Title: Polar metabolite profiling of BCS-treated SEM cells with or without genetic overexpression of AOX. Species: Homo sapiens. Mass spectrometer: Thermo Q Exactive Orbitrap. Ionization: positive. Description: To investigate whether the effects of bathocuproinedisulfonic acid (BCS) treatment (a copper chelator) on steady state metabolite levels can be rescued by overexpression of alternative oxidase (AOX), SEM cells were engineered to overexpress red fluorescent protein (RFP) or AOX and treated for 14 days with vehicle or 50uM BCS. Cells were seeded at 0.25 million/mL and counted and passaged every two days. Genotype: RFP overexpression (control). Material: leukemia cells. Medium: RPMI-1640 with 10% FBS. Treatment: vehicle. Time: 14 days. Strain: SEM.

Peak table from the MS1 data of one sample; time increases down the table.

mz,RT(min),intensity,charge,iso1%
172.071,2.54,8.6e4,-,-
123.091,2.54,7.7e4,-,-
187.144,2.54,6.7e4,-,-
302.195,2.54,5.0e4,-,-
124.075,2.57,2.6e5,-,-
121.076,2.57,2.0e5,-,-
139.086,2.57,1.8e5,-,-
199.096,2.57,1.2e5,-,-
227.175,2.57,8.6e4,-,-
754.525,2.57,8.4e4,-,-
194.084,2.57,5.6e4,-,-
158.081,2.57,4.9e4,-,-
219.174,2.57,4.4e4,-,-
210.112,2.57,4.1e4,-,-
198.052,2.59,3.1e5,-,-
149.071,2.59,2.8e5,-,-
172.096,2.59,2.5e5,-,-
222.052,2.59,2.5e5,-,-
211.132,2.59,5.3e4,-,-
328.108,2.59,5.2e4,-,-
169.097,2.62,2.1e5,-,-
214.107,2.62,1.7e5,-,-
169.133,2.62,1.3e5,-,-
239.078,2.62,1.0e5,-,-
360.361,2.62,7.8e4,-,-
258.096,2.62,7.6e4,-,-
430.387,2.62,4.8e4,-,-
612.176,2.62,3.9e4,-,-
173.136,2.64,1.1e5,-,-
252.996,2.64,5.2e4,-,-
75.055,2.64,4.6e4,-,-
112.075,2.67,7.1e4,-,-
175.148,2.67,6.3e4,-,-
365.205,2.67,4.7e4,-,-
197.153,2.67,4.4e4,-,-
121.086,2.67,4.4e4,-,-
167.033,2.67,4.3e4,-,-
332.330,2.69,5.4e5,1,23
234.076,2.69,2.6e5,-,-
299.950,2.69,5.7e4,-,-
431.381,2.69,4.8e4,-,-
208.015,2.72,3.7e5,-,-
284.933,2.72,1.2e5,-,-
151.090,2.72,6.6e4,-,-
184.038,2.72,4.9e4,-,-
330.007,2.72,4.7e4,-,-
127.050,2.75,2.8e5,-,-
86.060,2.75,1.2e5,-,-
210.013,2.75,1.2e5,-,-
229.070,2.75,9.3e4,-,-
144.102,2.75,7.9e4,-,-
115.123,2.75,5.9e4,-,-
254.107,2.75,4.5e4,-,-
304.247,2.75,4.3e4,-,-
241.059,2.77,4.5e5,-,-
170.044,2.77,2.4e5,-,-
125.071,2.77,1.7e5,-,-
410.040,2.77,1.5e5,-,-
647.454,2.77,1.2e5,1,48
437.044,2.77,1.2e5,-,-
313.102,2.77,7.5e4,-,-
110.060,2.77,7.4e4,-,-
533.442,2.77,6.3e4,-,-
196.154,2.77,5.9e4,-,-
343.293,2.77,5.2e4,-,-
81.044,2.77,4.9e4,-,-
123.116,2.77,4.5e4,-,-
130.086,2.80,3.8e5,-,-
100.075,2.80,3.1e5,-,-
124.063,2.80,2.2e5,-,-
129.102,2.80,2.2e5,-,-
444.378,2.80,1.5e5,-,-
202.143,2.80,1.4e5,-,-
188.055,2.80,1.2e5,-,-
206.138,2.80,9.0e4,-,-
228.047,2.80,8.2e4,-,-
91.054,2.80,8.0e4,-,-
255.074,2.80,6.0e4,-,-
539.168,2.80,5.9e4,-,-
270.115,2.80,5.2e4,-,-
214.071,2.80,5.0e4,-,-
116.016,2.80,4.9e4,-,-
246.133,2.80,4.4e4,-,-
165.048,2.82,1.1e5,-,-
202.107,2.82,7.9e4,-,-
155.118,2.82,6.2e4,-,-
314.340,2.82,6.1e4,-,-
514.930,2.82,5.9e4,-,-
344.205,2.82,5.7e4,-,-
187.096,2.82,4.6e4,-,-
256.226,2.82,4.6e4,-,-
268.960,2.85,4.2e5,1,12
136.100,2.85,5.9e4,-,-
213.148,2.85,4.3e4,-,-
89.107,2.85,4.3e4,-,-
197.117,2.85,4.1e4,-,-
402.355,2.85,4.0e4,-,-
366.073,2.87,2.6e5,-,-
568.988,2.87,1.9e5,1,25
131.081,2.87,1.0e5,-,-
